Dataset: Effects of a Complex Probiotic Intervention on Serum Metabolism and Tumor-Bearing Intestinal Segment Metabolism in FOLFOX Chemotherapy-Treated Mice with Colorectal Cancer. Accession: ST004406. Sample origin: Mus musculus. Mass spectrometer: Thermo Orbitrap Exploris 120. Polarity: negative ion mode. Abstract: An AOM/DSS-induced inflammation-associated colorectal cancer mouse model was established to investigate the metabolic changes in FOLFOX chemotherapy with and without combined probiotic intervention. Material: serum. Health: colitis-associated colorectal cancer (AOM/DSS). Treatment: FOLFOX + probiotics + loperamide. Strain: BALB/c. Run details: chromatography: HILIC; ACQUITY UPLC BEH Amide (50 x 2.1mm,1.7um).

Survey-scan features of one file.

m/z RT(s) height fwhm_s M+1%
359.185 39 1.4e6 4 21
287.007 39 1.4e6 5 -
163.039 39 1.0e6 13 -
119.016 39 9.4e5 7 -
173.008 39 8.4e5 17 -
252.159 39 8.1e5 4 -
226.144 39 7.8e5 5 -
199.133 39 7.5e5 4 -
269.247 39 7.5e5 4 -
496.245 39 6.9e5 8 -
892.552 39 6.7e5 3 -
328.235 39 6.4e5 5 -
183.102 39 6.0e5 4 -
521.418 39 5.9e5 8 -
145.014 39 5.9e5 7 -
712.489 39 5.8e5 2 -
175.024 39 5.8e5 7 -
557.286 39 5.8e5 5 -
690.504 39 5.6e5 3 -
920.582 39 5.5e5 3 -
147.044 39 5.4e5 3 -
205.034 39 5.2e5 11 -
674.511 39 5.0e5 3 -
309.279 39 5.0e5 5 -
367.211 39 4.9e5 5 -
250.144 39 4.8e5 6 -
233.029 39 4.6e5 7 -
895.576 39 4.5e5 4 -
297.169 39 4.2e5 5 -
855.499 39 4.1e5 7 -
211.133 39 3.9e5 5 -
103.040 39 3.8e5 9 -
259.190 39 3.8e5 7 -
447.168 39 3.7e5 11 -
239.057 39 3.6e5 11 -
242.056 39 3.1e5 10 -
78.918 39 3.0e5 4 -
471.346 39 2.9e5 3 -
139.026 39 2.8e5 7 -
349.200 39 2.7e5 4 -
130.058 39 2.4e5 5 -
201.149 40 1.4e6 4 -
101.060 40 1.3e6 5 -
349.149 40 8.4e5 5 -
147.029 40 8.3e5 8 -
944.590 40 5.9e5 4 -
794.540 40 5.9e5 5 -
888.592 40 4.1e5 6 66
946.567 40 4.0e5 7 -
187.041 40 3.8e5 22 -
241.216 40 3.6e5 6 -
391.211 40 3.1e5 7 -
214.144 40 3.1e5 3 -
833.566 40 2.7e5 7 -
881.516 40 2.5e5 9 -
83.013 40 2.5e5 9 -
250.093 40 2.3e5 5 -
130.087 40 2.1e5 5 -
433.279 40 2.0e6 6 25
934.597 40 1.9e6 5 49
459.295 40 1.8e6 6 28
157.086 40 1.5e6 6 -
457.279 40 1.5e6 7 28
461.309 40 1.2e6 5 20
377.232 40 1.1e6 5 -
355.087 40 1.0e6 5 -
299.076 40 9.1e5 5 -
239.077 40 7.6e5 3 -
942.581 40 7.2e5 4 -
119.034 40 6.7e5 14 -
245.117 40 6.1e5 5 -
994.616 40 5.9e5 5 -
161.045 40 5.8e5 33 -
557.249 40 5.1e5 3 -
916.562 40 4.7e5 7 -
559.264 40 4.7e5 3 -
268.154 40 3.9e5 5 -
157.123 40 3.5e5 7 -
125.060 40 3.3e5 3 -
996.632 40 2.9e5 4 -
832.561 40 2.9e5 11 -
249.024 40 2.7e5 8 -
475.283 40 2.2e5 5 -
880.564 40 2.1e5 6 -
898.576 41 1.7e6 6 -
531.271 41 1.3e6 10 29
1012.656 41 1.2e6 3 56
761.578 41 1.2e6 7 45
331.077 41 1.1e6 3 -
270.170 41 1.0e6 5 -
483.306 41 9.5e5 3 29
369.299 41 9.0e5 3 -
250.111 41 7.4e5 3 -
509.321 41 7.2e5 3 -
399.184 41 6.6e5 5 -
337.149 41 6.6e5 5 -
511.253 41 6.6e5 3 -
507.305 41 5.5e5 3 -
387.176 41 5.4e5 3 -
511.337 41 5.4e5 3 -
186.055 41 5.3e5 3 -
184.061 41 5.3e5 3 -
962.630 41 5.2e5 5 -
512.268 41 5.2e5 7 -
349.103 41 5.0e5 3 -
251.095 41 4.6e5 33 -
325.183 41 4.0e5 31 -
140.986 41 3.7e5 35 -
401.082 41 3.6e5 3 -
255.061 41 3.5e5 3 -
852.537 41 3.2e5 6 -
335.133 41 3.1e5 4 -
960.621 41 3.0e5 3 -
285.062 41 3.0e5 14 -
229.143 41 2.9e5 4 -
520.245 41 2.6e5 4 -
1008.621 41 2.5e5 3 -
144.045 41 2.1e5 6 -
290.062 42 1.7e6 5 9
103.003 42 1.2e6 7 -
116.928 42 1.0e6 33 -
172.957 42 8.9e5 7 -
265.040 42 8.9e5 4 -
914.549 42 8.9e5 5 54
926.608 42 7.6e5 5 54
215.013 42 7.3e5 12 -
309.069 42 6.2e5 3 -
228.027 42 5.0e5 11 -
281.050 42 4.2e5 6 -
403.159 42 3.5e5 5 -
856.565 42 3.3e5 6 -
535.302 42 3.0e5 8 -
533.285 42 2.1e5 6 -
187.133 42 1.5e6 5 -
375.252 42 7.9e5 5 -
297.065 42 5.5e5 3 -
247.133 42 4.4e5 3 -
872.691 42 4.0e5 7 -
553.299 42 3.8e5 4 -
97.040 42 2.1e5 27 -
362.076 42 1.6e5 15 -
213.016 43 2.1e6 13 -
155.001 43 8.6e5 29 -
511.303 43 7.4e5 11 -
191.072 43 5.3e5 2 -
309.118 43 5.1e5 6 -
151.060 43 4.6e5 5 -
232.924 43 4.6e5 4 -
857.514 43 4.0e5 12 -
860.605 43 3.6e5 7 -
250.967 43 2.4e5 3 -
409.306 43 2.2e5 7 -
191.001 43 1.9e5 4 -
180.033 43 8.7e5 9 -
190.035 43 6.7e5 15 -
102.019 43 5.0e5 16 -
91.055 43 4.9e5 11 -
135.045 43 3.2e5 9 -
337.235 43 2.3e5 4 -
313.092 43 1.9e5 3 -
473.267 43 1.9e5 5 -
172.990 43 1.8e5 3 -
315.082 44 1.4e6 3 14
140.009 44 6.0e5 5 -
765.525 44 2.7e5 8 -
112.015 44 2.2e5 24 -
779.539 44 2.0e5 7 -
753.454 44 1.7e5 9 -
249.062 45 2.9e5 4 -
926.565 45 2.3e5 8 -
172.036 45 1.8e5 3 -
97.004 45 1.4e5 3 -
87.005 45 9.9e5 3 -
133.050 45 7.9e5 11 -
261.052 45 6.2e5 4 -
537.287 45 2.6e5 4 -
355.284 45 2.6e5 3 -
267.071 45 2.1e5 11 -
350.108 45 2.0e5 5 -
942.542 45 1.5e5 7 -
124.040 45 9.6e4 7 -
87.004 46 8.6e5 3 -
483.271 46 7.5e5 19 29
920.598 46 7.4e5 10 60
218.045 46 6.0e5 13 -
778.535 46 4.5e5 9 -
127.001 46 4.0e5 10 -
789.573 46 3.1e5 9 -
957.578 46 2.1e5 7 -
96.956 46 1.5e5 8 -
899.617 46 1.5e5 7 71
365.195 46 1.3e5 5 -
94.065 46 1.2e5 8 -
137.024 46 1.2e5 6 -
253.055 46 1.1e5 7 -
868.564 47 1.0e6 9 59
834.580 47 3.2e5 13 48
93.841 47 2.5e5 9 -
858.580 47 2.0e5 9 -
467.226 47 1.6e5 5 -
208.985 47 1.3e5 10 -
93.953 47 1.2e5 8 -
920.500 47 1.1e5 5 -
824.576 47 1.1e5 4 -
218.988 47 8.8e4 5 -
870.576 48 8.1e5 9 65
253.030 48 5.4e5 14 -
954.559 48 4.0e5 6 50
850.599 48 1.8e5 9 -
973.551 48 1.6e5 7 66
970.538 48 1.5e5 7 79
287.015 48 8.8e5 5 -
137.035 48 5.7e5 4 -
236.004 48 4.2e5 21 -
184.985 48 4.0e5 17 -
445.294 48 3.6e5 5 -
751.440 48 3.5e5 13 50
956.574 48 3.5e5 6 -
315.216 48 2.3e5 6 -
591.352 48 2.2e5 14 -
383.290 48 2.0e5 7 -
423.183 48 1.8e5 5 -
998.568 48 1.7e5 7 63
87.017 48 1.6e5 4 -
93.034 48 1.1e5 6 -
416.227 48 1.1e5 4 -
787.537 48 1.0e5 4 -
886.613 48 1.0e5 7 -
380.173 48 8.7e4 4 -
896.598 49 1.1e6 10 61
982.596 49 2.9e5 10 71
900.682 49 2.4e5 9 -
417.139 49 1.7e5 4 -
165.019 49 1.6e5 16 -
323.017 49 1.3e5 3 -
153.055 49 1.3e5 3 -
1002.566 49 1.1e5 4 -
904.527 49 9.7e4 6 -
341.268 49 1.7e6 3 -
892.564 49 1.5e6 9 60
369.227 49 1.5e6 5 24
280.066 49 1.2e6 11 10
278.050 49 9.5e5 10 14
239.091 49 5.9e5 5 -
135.066 49 3.1e5 4 -
198.009 49 2.4e5 9 -
922.611 49 1.9e5 9 -
170.996 49 1.8e5 7 -
233.154 49 1.3e5 25 -
211.097 49 1.2e5 5 -
932.564 49 1.1e5 6 -
856.503 49 1.0e5 19 -
353.232 50 1.3e6 6 22
339.253 50 1.2e6 3 -
321.136 50 4.4e5 5 -
261.024 50 4.3e5 10 -
367.211 50 3.3e5 6 -
432.222 50 2.0e5 5 -
157.050 50 1.9e5 8 -
363.251 50 1.9e5 10 -
293.050 50 1.7e5 13 -
322.977 50 1.5e5 8 -
162.939 50 1.4e5 7 -
517.388 50 1.3e5 9 -
250.056 50 1.3e5 8 -
257.014 50 1.0e5 9 -
359.186 50 9.2e4 5 -
82.954 50 8.7e4 21 -
243.159 50 8.5e4 6 -
169.011 51 1.7e6 17 -
212.980 51 1.3e6 9 9
255.046 51 6.6e5 24 -
171.986 51 5.5e5 9 -
331.190 51 5.2e5 3 -
899.680 51 4.1e5 10 -
143.071 51 3.3e5 3 -
195.087 51 2.7e5 4 -
187.959 51 2.4e5 9 -
344.959 51 1.5e5 5 -
144.967 51 1.4e5 9 -
234.961 51 1.1e5 5 -
873.693 51 8.9e4 5 -
240.035 51 6.6e5 27 -
174.055 51 6.0e5 3 -
200.128 51 5.1e5 16 -
363.072 51 4.4e5 17 -
299.185 51 4.0e5 5 -
272.992 51 4.0e5 10 -
300.986 51 3.3e5 8 -
307.004 51 3.2e5 7 -
319.121 51 2.9e5 4 -
325.237 51 2.8e5 2 -
329.232 51 2.7e5 5 -
235.045 51 1.3e5 9 -
503.157 51 9.9e4 4 -
254.014 52 9.1e5 20 -
327.253 52 6.3e5 3 -
399.183 52 6.3e5 3 -
244.997 52 5.5e5 17 -
375.180 52 4.3e5 19 -
365.088 52 3.7e5 11 -
267.060 52 1.7e5 8 -
897.666 52 1.6e5 9 -
221.066 52 1.2e5 19 -
619.280 52 1.2e5 15 -
314.063 53 3.2e5 13 -
208.028 53 3.0e5 11 -
417.025 53 2.6e5 7 -
87.016 53 2.5e5 4 -
345.092 53 2.4e5 4 -
87.001 53 1.9e5 9 -
393.227 53 1.3e5 4 -
112.051 53 1.2e5 17 -
229.019 53 1.1e5 8 -
146.024 53 8.6e4 4 -
99.008 53 1.0e6 8 -
87.012 53 9.7e5 5 -
173.118 53 8.1e5 5 -
259.190 53 3.4e5 3 -
433.000 53 2.8e5 5 -
257.077 53 2.8e5 5 -
251.077 53 2.4e5 5 -
244.975 53 1.6e5 11 -
130.058 53 1.5e5 23 -
301.091 53 1.2e5 4 -
129.019 54 2.1e6 31 7
617.271 54 8.4e5 20 35
210.043 54 7.8e5 11 -
323.002 54 7.8e5 7 -
543.022 54 5.4e5 5 -
901.542 54 5.0e5 29 59
377.195 54 3.3e5 13 -
127.014 54 1.9e5 6 -
87.017 54 1.6e5 5 -
296.926 54 1.5e5 8 -
569.331 54 1.5e5 3 -
896.527 54 8.9e4 12 -
165.005 55 2.2e6 5 6
198.028 55 2.1e6 6 -
982.621 55 1.9e6 6 59
956.604 55 1.4e6 6 48
1002.589 55 8.7e5 6 60
391.284 55 5.7e5 4 33
1006.620 55 5.6e5 6 64
978.590 55 5.4e5 5 57
335.078 55 4.4e5 8 -
533.976 55 4.4e5 5 -
139.001 55 3.5e5 6 -
980.603 55 3.1e5 6 57
873.065 55 2.7e5 3 -
349.057 55 2.6e5 4 -
899.595 55 2.3e5 6 70
618.954 55 2.2e5 5 -
558.996 55 2.2e5 4 -
306.087 55 2.1e5 5 -
602.979 55 2.0e5 6 -
324.064 55 1.9e5 10 -
334.081 55 1.5e5 9 -
479.299 55 1.5e5 3 -
225.026 55 1.4e5 7 -
296.984 55 1.3e5 6 -
232.027 55 1.2e5 3 -
296.956 55 1.2e5 3 -
364.091 55 1.1e5 9 -
1067.600 55 1.0e5 3 -
389.031 55 8.8e4 5 -
251.014 55 7.2e4 11 -
653.045 55 1.8e6 4 24
282.008 55 1.8e6 7 6
154.025 55 1.8e6 6 -
637.071 55 1.6e6 4 24
518.002 55 1.0e6 6 15
307.083 55 9.1e5 5 -
279.034 55 6.9e5 13 -
669.019 55 6.3e5 4 -
502.028 55 6.2e5 6 -
1030.620 55 4.0e5 5 57
527.048 55 4.0e5 5 -
121.999 55 3.9e5 6 -
281.088 55 3.8e5 7 -
354.118 55 3.2e5 11 -
1009.704 55 3.0e5 6 60
285.963 55 2.7e5 5 -
186.987 55 2.5e5 9 -
930.592 55 2.4e5 5 -
889.038 55 2.1e5 3 -
738.022 55 2.0e5 3 -
186.055 55 2.0e5 13 -
350.088 55 2.0e5 4 -
753.996 55 1.7e5 3 -
339.057 55 1.6e5 7 -
561.254 55 1.5e5 3 -
294.929 55 1.4e5 10 -
355.019 55 1.4e5 5 -
366.985 55 1.3e5 9 -
513.269 55 1.3e5 11 -
299.097 55 1.2e5 3 -
287.961 55 1.1e5 4 -
130.087 55 1.1e5 18 -
171.052 55 1.1e5 13 -
